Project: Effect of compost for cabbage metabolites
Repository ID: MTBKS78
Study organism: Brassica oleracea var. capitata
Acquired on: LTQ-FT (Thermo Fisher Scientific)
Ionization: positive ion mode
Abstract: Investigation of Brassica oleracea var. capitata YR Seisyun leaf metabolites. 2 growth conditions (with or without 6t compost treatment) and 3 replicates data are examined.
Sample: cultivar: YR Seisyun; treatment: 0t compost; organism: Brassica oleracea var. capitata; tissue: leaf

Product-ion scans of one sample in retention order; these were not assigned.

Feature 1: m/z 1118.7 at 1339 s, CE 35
mass: 472.4,680.3,705.0,756.6,793.5,849.6,858.7,893.2,938.2,962.4,964.7,1008.0,1008.8,1054.6,1064.8
rel_int: 17,19,47,62,41,35,39,16,100,27,13,13,22,40,48

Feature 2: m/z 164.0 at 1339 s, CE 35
mass: 56.1,61.2,73.2,76.1,84.1,87.1,104.1,105.1,121.0
rel_int: 2,6,5,6,12,3,32,100,11

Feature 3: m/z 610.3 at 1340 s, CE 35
mass: 174.2,195.2,224.3,236.2,365.2,366.2,368.2,369.3,397.3,398.3,434.2,436.1,437.3,448.2,449.3,577.3,578.3,591.3,592.3
rel_int: 3,14,3,7,11,5,10,2,98,22,4,13,3,100,23,21,8,2,3

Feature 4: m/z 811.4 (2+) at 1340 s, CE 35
mass: 308.3,665.8,666.6,680.1,681.0,722.4,723.2,727.7,728.5,736.6,737.5,780.5,787.8,788.5,792.8,793.4,794.1,801.7,994.4,995.5,1065.5,1066.5,1164.5,1165.5,1166.6,1221.6,1222.5,1223.6
rel_int: 2,6,10,52,12,5,13,4,4,100,26,2,9,15,3,7,5,5,3,2,6,6,15,13,4,6,6,3

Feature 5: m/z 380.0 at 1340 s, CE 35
mass: 311.9
rel_int: 100

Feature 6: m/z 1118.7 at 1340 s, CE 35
mass: 469.5,629.5,667.1,789.7,890.6,902.1,920.4,938.4,956.2,1100.0
rel_int: 46,22,23,67,100,35,82,81,80,79

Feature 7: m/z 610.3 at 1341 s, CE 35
mass: 174.2,192.1,195.1,224.2,236.3,337.2,348.3,365.3,366.3,368.2,369.2,397.3,398.3,413.3,434.2,436.1,437.3,448.3,449.3,577.3,578.3,591.3,592.3
rel_int: 3,2,14,3,9,2,2,10,5,11,3,96,30,2,3,15,3,100,24,19,12,3,3

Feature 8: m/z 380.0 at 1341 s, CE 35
mass: 311.9
rel_int: 100

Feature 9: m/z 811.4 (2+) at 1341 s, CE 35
mass: 456.2,666.1,667.0,671.3,679.7,680.5,681.4,722.6,723.5,727.9,736.4,737.1,738.0,780.0,788.2,789.0,793.5,794.4,801.7,994.5,995.5,1065.5,1066.6,1164.6,1165.6,1166.5,1221.5,1222.7
rel_int: 4,12,4,3,29,58,4,15,4,10,76,100,5,3,24,4,11,3,7,5,5,11,9,16,16,8,6,11

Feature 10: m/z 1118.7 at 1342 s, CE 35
mass: 603.5,791.3,794.2,892.6,956.4,1081.7,1091.8,1100.5
rel_int: 55,38,28,24,61,13,100,53

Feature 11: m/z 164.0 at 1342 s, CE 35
mass: 56.1,61.1,73.0,76.2,84.2,87.1,104.1,105.1,121.0
rel_int: 3,5,7,7,13,3,34,100,12

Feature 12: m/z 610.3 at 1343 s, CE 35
mass: 174.2,192.2,195.1,224.2,236.2,348.2,365.2,366.2,368.2,369.3,380.1,397.3,398.2,434.3,436.2,437.3,448.2,449.3,577.3,578.4,592.2
rel_int: 3,2,17,2,8,2,11,6,10,3,2,100,29,3,15,3,99,30,21,12,4
